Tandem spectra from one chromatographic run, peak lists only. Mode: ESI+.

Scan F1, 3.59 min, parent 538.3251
>30%: [89.0597, 131.0693, 133.0853, 155.0993, 177.1116, 199.1257, 221.1434, 265.1665]
5-30%: [239.1546, 243.1554]

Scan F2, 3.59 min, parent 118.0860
>30%: [101.0617, 118.0854]

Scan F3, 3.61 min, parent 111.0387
>30%: [87.0008, 88.0200, 97.0280, 99.0116, 100.0291]
5-30%: [87.0212]
<5%: [87.0546]

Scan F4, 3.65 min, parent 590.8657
>30%: [89.0590, 133.0867, 146.0948, 177.1115, 590.8655]
5-30%: [113.0573, 186.1109, 221.1378, 309.1960, 582.3463]

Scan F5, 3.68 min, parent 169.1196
>30%: [169.1186]
5-30%: [111.1182, 129.1275, 150.0422, 151.0964]
<5%: [122.0063]

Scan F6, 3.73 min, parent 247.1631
>30%: [84.9621, 183.1032, 192.1102, 219.0669, 237.0750, 238.1564, 247.1639]
5-30%: [171.0467, 174.1023, 175.0313]

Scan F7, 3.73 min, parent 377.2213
>30%: [231.0929, 249.1013, 267.1104]
5-30%: [185.0817, 207.1119, 207.9118, 250.1047, 272.1163, 317.2328, 377.2249]

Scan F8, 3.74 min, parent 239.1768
>30%: [175.1140, 184.1226, 239.1759]
5-30%: [120.0611, 166.1109, 175.1970, 185.0831, 185.1222, 203.0974, 221.1080]

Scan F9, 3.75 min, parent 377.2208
>30%: [249.1022, 267.1133]
5-30%: [102.0714, 205.0950, 231.0933, 231.1947, 240.0160, 249.1360, 250.1038, 377.2190]

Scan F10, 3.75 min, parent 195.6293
>30%: [111.0602, 113.9652, 124.0879, 129.0641, 175.1146, 183.1126, 184.1257]
5-30%: [111.1188, 117.0618, 120.0554]

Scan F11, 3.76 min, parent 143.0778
>30%: [83.0851, 84.9577, 97.9877, 111.0413, 113.9723, 134.0691, 140.8771, 143.0753]
5-30%: [114.0529, 140.9857]

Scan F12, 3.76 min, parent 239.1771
>30%: [175.1166, 184.1225, 239.1772]
5-30%: [102.0503, 113.0573, 125.8838, 126.0623, 133.0847, 204.7791, 221.1018]

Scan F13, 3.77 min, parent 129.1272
>30%: [111.1166, 129.1294]
5-30%: [101.0208, 112.1186, 123.0471]

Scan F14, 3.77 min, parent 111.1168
>30%: [83.8753, 97.0297, 111.1152]
5-30%: [77.1063, 88.0218]

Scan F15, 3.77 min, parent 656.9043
>30%: [89.0571, 90.0647, 131.0714, 133.0846, 134.0906, 177.1117, 221.1400, 309.1957, 436.7779, 455.9924]

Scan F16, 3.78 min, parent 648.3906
>30%: [89.0694, 102.0682, 133.0862, 155.1004, 221.1340, 265.1675, 499.1782, 499.3648, 500.4582, 516.8043]

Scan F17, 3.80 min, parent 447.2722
>30%: [89.0580, 102.0694, 133.0870, 146.0944, 155.0985, 177.1136, 178.1140, 199.1253, 221.1026, 425.2426]

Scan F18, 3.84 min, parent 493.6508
>30%: [89.0592, 133.0864, 177.1122, 221.1387]
5-30%: [102.0670, 124.0803, 155.0993, 166.0893, 175.0981, 199.1258]

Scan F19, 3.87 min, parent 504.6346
>30%: [89.0597, 124.0807, 133.0857, 155.0980, 177.1132, 199.1247, 221.1385]
5-30%: [102.0671, 146.0939, 243.1538]

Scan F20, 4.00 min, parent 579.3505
>30%: [89.0602, 124.0797, 133.0871, 177.1115, 199.1233, 221.1374, 243.1504]
5-30%: [102.0674, 113.0594, 155.0989]

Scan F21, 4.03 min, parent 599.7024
>30%: [89.0581, 102.0686, 124.0809, 133.0865, 177.1111, 190.1229, 210.1220, 219.1187, 221.1424, 243.1534]

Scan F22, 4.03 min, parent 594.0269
>30%: [87.0435, 102.0687, 124.0799, 133.0830, 134.0922, 164.1058, 177.1130, 199.1234, 221.1367, 545.9653]

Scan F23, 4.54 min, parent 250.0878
>30%: [80.9463, 93.0894, 106.0398, 173.0957, 176.0664, 204.0758, 232.0784, 233.0782, 240.1393, 250.0857]

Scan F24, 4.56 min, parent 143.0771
>30%: [102.0348, 111.0378, 120.0233, 120.0466, 132.0734]
5-30%: [88.0218, 100.0310, 101.9248, 102.9671, 103.0337]

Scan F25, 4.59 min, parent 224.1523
>30%: [224.1536]
5-30%: [94.0567, 149.0891, 159.0883, 168.0881, 185.0843, 205.1113, 206.1839, 207.0285, 209.0143]

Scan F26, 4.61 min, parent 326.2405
>30%: [224.1546]
5-30%: [225.1570, 243.1277, 261.1378, 279.1471]
<5%: [168.0901, 187.0992, 223.0481, 262.1410]

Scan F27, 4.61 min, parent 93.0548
>30%: [75.0432, 93.0548]

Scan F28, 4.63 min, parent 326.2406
>30%: [224.1543]
5-30%: [243.1263, 261.1389, 279.1480]
<5%: [168.0895, 169.0916, 225.1572, 226.1493]

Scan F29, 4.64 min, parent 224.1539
>30%: [131.0039, 140.0776, 187.0992, 224.1538]
5-30%: [113.1383, 167.0270, 167.0706, 168.1003, 205.1076, 206.1151]

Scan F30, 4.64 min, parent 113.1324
>30%: [79.0545]

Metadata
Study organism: Homo sapiens
Instrument: maXis
Preparation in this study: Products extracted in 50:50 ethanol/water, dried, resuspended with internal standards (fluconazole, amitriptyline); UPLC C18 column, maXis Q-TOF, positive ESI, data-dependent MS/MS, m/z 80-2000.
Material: personal beauty product
Method: UPLC-Q-TOF maXis positive mode
Title: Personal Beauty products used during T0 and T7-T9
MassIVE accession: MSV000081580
